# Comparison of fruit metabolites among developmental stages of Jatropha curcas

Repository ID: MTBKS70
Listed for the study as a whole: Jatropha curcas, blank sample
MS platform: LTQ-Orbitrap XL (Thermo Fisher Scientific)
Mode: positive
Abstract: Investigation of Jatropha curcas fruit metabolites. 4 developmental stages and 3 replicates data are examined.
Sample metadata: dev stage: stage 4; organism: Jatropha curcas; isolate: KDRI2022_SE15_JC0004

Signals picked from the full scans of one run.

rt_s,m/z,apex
373,205.011,1.2e5
373,565.156,1.0e5
373,210.097,9.6e4
373,149.045,8.8e4
373,176.078,8.3e4
373,443.098,6.7e4
373,103.039,5.8e4
373,414.046,5.3e4
373,381.043,4.3e4
374,159.077,1.8e5
374,205.084,1.5e5
374,112.051,1.3e5
374,158.081,9.3e4
374,214.051,8.5e4
374,233.063,7.3e4
374,306.093,7.0e4
374,148.097,6.6e4
374,513.122,6.4e4
374,415.103,6.1e4
374,200.044,6.0e4
374,283.068,5.3e4
374,264.108,5.2e4
374,363.114,5.0e4
374,261.058,4.9e4
374,305.081,4.4e4
376,204.090,4.5e5
376,135.065,3.6e5
376,192.087,3.5e5
376,242.043,3.4e5
376,177.062,3.3e5
376,371.077,1.8e5
376,818.413,1.6e5
376,143.082,1.5e5
376,204.077,1.4e5
376,429.082,1.4e5
376,407.166,9.1e4
376,427.096,9.1e4
376,215.018,7.5e4
376,134.056,7.4e4
376,511.106,7.4e4
376,265.140,6.9e4
376,829.394,4.4e4
377,263.017,4.5e5
377,123.065,2.5e5
377,105.055,2.3e5
377,207.050,2.2e5
377,261.001,1.9e5
377,295.024,1.7e5
377,161.045,1.1e5
377,353.085,9.0e4
377,240.072,7.2e4
377,242.087,6.4e4
377,357.098,6.3e4
377,225.061,5.8e4
377,605.133,5.4e4
377,584.159,4.7e4
377,791.186,4.4e4
377,277.014,4.3e4
377,191.032,4.3e4
379,478.177,3.6e5
379,351.069,1.8e5
379,332.145,1.6e5
379,341.066,1.5e5
379,497.091,1.1e5
379,330.140,1.1e5
379,280.103,1.0e5
379,229.130,9.6e4
379,513.086,9.1e4
379,371.102,8.7e4
379,637.141,8.1e4
379,841.223,7.8e4
379,309.082,7.3e4
379,519.178,6.3e4
379,727.210,6.1e4
379,236.077,5.3e4
379,329.108,4.7e4
381,228.108,4.2e5
381,488.198,1.9e5
381,546.203,1.8e5
381,307.043,1.3e5
381,518.208,1.1e5
381,201.993,1.1e5
381,476.161,9.8e4
381,982.477,6.2e4
381,281.071,5.5e4
382,783.217,1.4e5
382,286.113,9.0e4
382,366.109,7.3e4
382,295.062,6.1e4
382,256.139,5.1e4
384,251.076,3.7e5
384,1407.431,2.1e5
384,471.182,1.2e5
384,269.087,8.1e4
384,476.198,5.0e4
386,300.165,3.1e5
386,127.050,1.6e5
386,1117.389,7.7e4
386,1206.930,5.2e4
386,325.096,5.0e4
